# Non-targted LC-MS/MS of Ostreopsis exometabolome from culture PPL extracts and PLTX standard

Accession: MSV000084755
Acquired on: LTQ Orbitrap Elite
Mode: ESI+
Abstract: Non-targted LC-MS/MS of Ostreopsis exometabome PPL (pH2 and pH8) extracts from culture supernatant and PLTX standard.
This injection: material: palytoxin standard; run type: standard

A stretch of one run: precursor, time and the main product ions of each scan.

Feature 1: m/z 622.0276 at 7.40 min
mz	217.2764	223.0834	341.8675	383.9759	395.2795	413.7172	455.9875	475.9956	477.9885	478.9855	518.4146	540.0056	541.0104	550.7124	558.0190	563.7266	603.2826
Rel. Int.	0.049	0.046	0.057	0.052	0.051	0.046	0.116	0.083	0.235	0.046	0.046	1.000	0.113	0.060	0.156	0.055	0.055

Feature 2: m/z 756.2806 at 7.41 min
mz	64.0540	79.0209	85.0043	110.1297	111.9965	186.2218	196.8628	218.1876	258.2785	259.2837	297.2855	308.7096	334.9699	348.9854	349.9901	352.2830	355.0661	357.1479	363.0002	366.7800	377.0155	379.9414	405.1605	415.0685	419.0656	421.1351	433.0805	437.1829	463.1260	464.1306	481.1382	486.1423	520.2922	653.3087	670.0638	727.3305
Rel. Int.	0.047	0.201	0.049	0.045	0.048	0.211	0.048	0.048	0.249	0.052	0.049	0.048	0.057	0.369	0.081	0.047	0.065	0.079	0.227	0.053	0.075	0.053	0.060	0.128	0.085	0.056	0.304	0.051	1.000	0.151	0.127	0.100	0.053	0.049	0.053	0.054

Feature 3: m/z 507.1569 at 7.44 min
mz	130.1587	351.1335	387.1496	405.1615	406.1646	423.1719	424.1746	428.1766	429.1430	447.1539	448.1571	465.1652	466.1687	488.1810
Rel. Int.	0.068	0.055	0.184	1.000	0.156	0.462	0.073	0.091	0.118	0.306	0.084	0.725	0.146	0.045

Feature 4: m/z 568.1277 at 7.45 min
mz	490.1137	491.1171	508.1243	509.1258
Rel. Int.	1.000	0.164	0.395	0.068

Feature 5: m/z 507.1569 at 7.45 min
mz	429.1425	447.1546	448.1634	465.1653	466.1692
Rel. Int.	0.181	0.488	0.078	1.000	0.208

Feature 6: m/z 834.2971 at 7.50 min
mz	50.9446	68.9930	79.0212	185.0220	195.1113	333.6809	346.9047	348.9844	355.0699	363.0023	433.0796	445.1161	454.0740	463.1264	464.1351	481.1370	486.1438	569.2720	609.9514	624.8124	627.4400	756.2876
Rel. Int.	0.053	0.058	0.129	0.077	0.062	0.073	0.061	0.341	0.115	0.214	0.296	0.158	0.065	1.000	0.143	0.081	0.141	0.093	0.070	0.064	0.077	0.110

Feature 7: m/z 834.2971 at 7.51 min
mz	489.9480	756.2830	757.2847	774.2939	775.2900
Rel. Int.	0.043	1.000	0.242	0.239	0.047

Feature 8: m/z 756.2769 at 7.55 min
mz	68.8914	75.1055	79.0210	135.9852	258.2785	285.9700	298.1606	318.8870	319.3893	322.9728	326.9998	330.9753	345.0242	348.9853	349.9893	353.3389	355.0649	357.1447	363.0014	405.1587	433.0798	434.0861	445.1198	463.1270	464.1294	467.9642	481.1352	485.1854	486.1420	702.8252
Rel. Int.	0.057	0.050	0.264	0.060	0.143	0.065	0.054	0.059	0.070	0.094	0.053	0.070	0.057	0.480	0.079	0.070	0.165	0.067	0.218	0.063	0.340	0.063	0.129	1.000	0.278	0.055	0.182	0.059	0.112	0.066

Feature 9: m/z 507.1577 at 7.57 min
mz	130.1590	351.1272	387.1501	405.1617	406.1650	423.1725	424.1755	428.1796	429.1418	447.1549	448.1577	465.1647	466.1680	488.1826
Rel. Int.	0.172	0.065	0.191	1.000	0.185	0.512	0.088	0.071	0.145	0.366	0.069	0.725	0.151	0.066

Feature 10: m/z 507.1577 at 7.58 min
mz	429.1424	447.1545	448.1588	465.1650	466.1678
Rel. Int.	0.190	0.517	0.089	1.000	0.224

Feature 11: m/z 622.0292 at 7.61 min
mz	184.2073	188.1185	212.1510	273.7152	280.1746	450.8964	466.3548	475.9883	477.9870	515.4668	540.0040	541.0095	558.0115	560.1845	603.2787
Rel. Int.	0.049	0.058	0.058	0.053	0.057	0.051	0.053	0.080	0.202	0.057	1.000	0.068	0.107	0.055	0.183

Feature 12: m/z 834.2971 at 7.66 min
mz	406.2694	722.5254	756.2828	757.2880	774.2900	775.2963
Rel. Int.	0.049	0.052	1.000	0.300	0.233	0.066

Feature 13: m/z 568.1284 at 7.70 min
mz	490.1135	491.1167	508.1243	509.1255
Rel. Int.	1.000	0.171	0.382	0.061

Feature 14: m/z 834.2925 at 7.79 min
mz	300.1956	436.9228	448.3450	612.2418	625.2993	756.2829	757.2912	774.2944	821.5656
Rel. Int.	0.057	0.073	0.056	0.061	0.070	1.000	0.344	0.236	0.066

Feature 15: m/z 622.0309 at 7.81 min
mz	288.0905	357.1474	379.4201	393.9685	413.9718	455.9854	475.9881	477.9843	527.0201	540.0048	541.0024	558.0157	603.2783	604.2790	620.3942
Rel. Int.	0.094	0.091	0.052	0.092	0.051	0.056	0.075	0.179	0.056	1.000	0.133	0.137	0.123	0.094	0.060

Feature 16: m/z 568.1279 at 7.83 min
mz	490.1140	491.1183	508.1241	509.1292
Rel. Int.	1.000	0.206	0.361	0.077

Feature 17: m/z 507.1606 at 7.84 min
mz	351.1341	369.1431	387.1509	405.1618	406.1654	423.1720	424.1760	428.1812	429.1418	447.1546	448.1591	465.1651	466.1671	488.1858
Rel. Int.	0.049	0.048	0.181	1.000	0.172	0.511	0.106	0.100	0.157	0.348	0.059	0.680	0.146	0.054

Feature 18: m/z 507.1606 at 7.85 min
mz	254.9440	429.1433	447.1551	448.1552	465.1644	466.1683
Rel. Int.	0.047	0.179	0.480	0.093	1.000	0.238

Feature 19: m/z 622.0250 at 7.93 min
mz	386.3549	393.9679	455.9853	475.9927	477.9907	484.8931	540.0067	541.0048	558.0116	579.1530	603.2765	604.2852	622.0244
Rel. Int.	0.057	0.075	0.093	0.054	0.267	0.048	1.000	0.131	0.166	0.048	0.153	0.082	0.054

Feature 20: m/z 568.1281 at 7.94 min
mz	490.1138	491.1167	508.1235	509.1267
Rel. Int.	1.000	0.280	0.421	0.083

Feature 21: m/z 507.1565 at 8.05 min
mz	99.1384	99.9604	102.0075	123.0288	198.8470	200.8178	276.2876	335.0572	338.7799	351.1318	369.1420	387.1492	405.1615	406.1660	423.1725	424.1701	428.1781	429.1425	447.1530	448.1563	465.1646	466.1683
Rel. Int.	0.047	0.042	0.048	0.049	0.042	0.042	0.041	0.050	0.071	0.080	0.048	0.178	1.000	0.207	0.523	0.061	0.072	0.168	0.381	0.115	0.636	0.128

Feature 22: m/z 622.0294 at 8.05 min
mz	196.8853	197.0554	418.2913	455.9885	475.9974	477.9912	499.7651	515.0693	540.0055	541.0078	558.0186	588.0906	603.2820
Rel. Int.	0.083	0.060	0.051	0.093	0.114	0.189	0.052	0.049	1.000	0.137	0.144	0.063	0.219

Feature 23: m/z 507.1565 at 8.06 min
mz	195.0367	224.2044	254.9465	270.9263	428.0928	429.1430	447.1544	448.1618	465.1651	466.1639
Rel. Int.	0.045	0.064	0.066	0.049	0.067	0.287	0.610	0.100	1.000	0.168

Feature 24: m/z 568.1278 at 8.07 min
mz	490.1140	491.1156	508.1262	509.1252
Rel. Int.	1.000	0.183	0.408	0.112

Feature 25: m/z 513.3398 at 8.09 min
mz	59.9601	70.9362	73.9553	96.0810	149.9926	171.0626	198.9285	206.1550	215.0890	216.0919	217.1051	223.8957	252.8808	270.0184	303.1409	314.0760	423.3914	453.1694	454.1734	462.5207	465.8164	513.3398
Rel. Int.	0.061	0.062	0.068	0.061	0.067	0.151	0.062	0.060	0.467	0.069	0.119	0.059	0.067	0.060	0.742	0.069	0.059	0.221	0.065	0.067	0.063	1.000

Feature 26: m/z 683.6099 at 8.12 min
mz	130.1586	186.2214	187.2240	357.1450	371.1626
Rel. Int.	0.054	1.000	0.044	0.111	0.118

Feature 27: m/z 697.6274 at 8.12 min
mz	56.9918	63.8836	74.9028	91.0544	123.8479	130.1591	149.9614	178.1821	186.2212	187.2251	224.1016	278.0977	278.8156	298.3645	401.1667	601.3329	680.9464
Rel. Int.	0.049	0.055	0.050	0.046	0.045	0.130	0.056	0.052	1.000	0.110	0.060	0.051	0.065	0.054	0.051	0.062	0.059

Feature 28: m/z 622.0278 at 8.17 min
mz	217.1372	356.1698	393.9678	432.2365	455.9907	477.9916	478.2012	515.3236	540.0045	541.0073	541.6070	558.0193	576.8970	603.2815
Rel. Int.	0.045	0.043	0.061	0.047	0.104	0.183	0.044	0.053	1.000	0.094	0.044	0.179	0.051	0.196

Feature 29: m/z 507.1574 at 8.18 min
mz	56.0398	144.1153	207.9142	254.9441	351.1324	387.1502	388.1567	405.1615	406.1656	410.1677	423.1716	424.1784	428.1789	429.1410	447.1547	447.2016	448.1599	465.1637	466.1729
Rel. Int.	0.041	0.043	0.041	0.045	0.113	0.427	0.113	1.000	0.223	0.046	0.510	0.095	0.084	0.146	0.630	0.041	0.113	0.520	0.096

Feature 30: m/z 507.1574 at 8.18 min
mz	254.9422	429.1407	430.1470	447.1542	448.1552	465.1644	466.1682
Rel. Int.	0.064	0.374	0.079	1.000	0.237	0.779	0.211
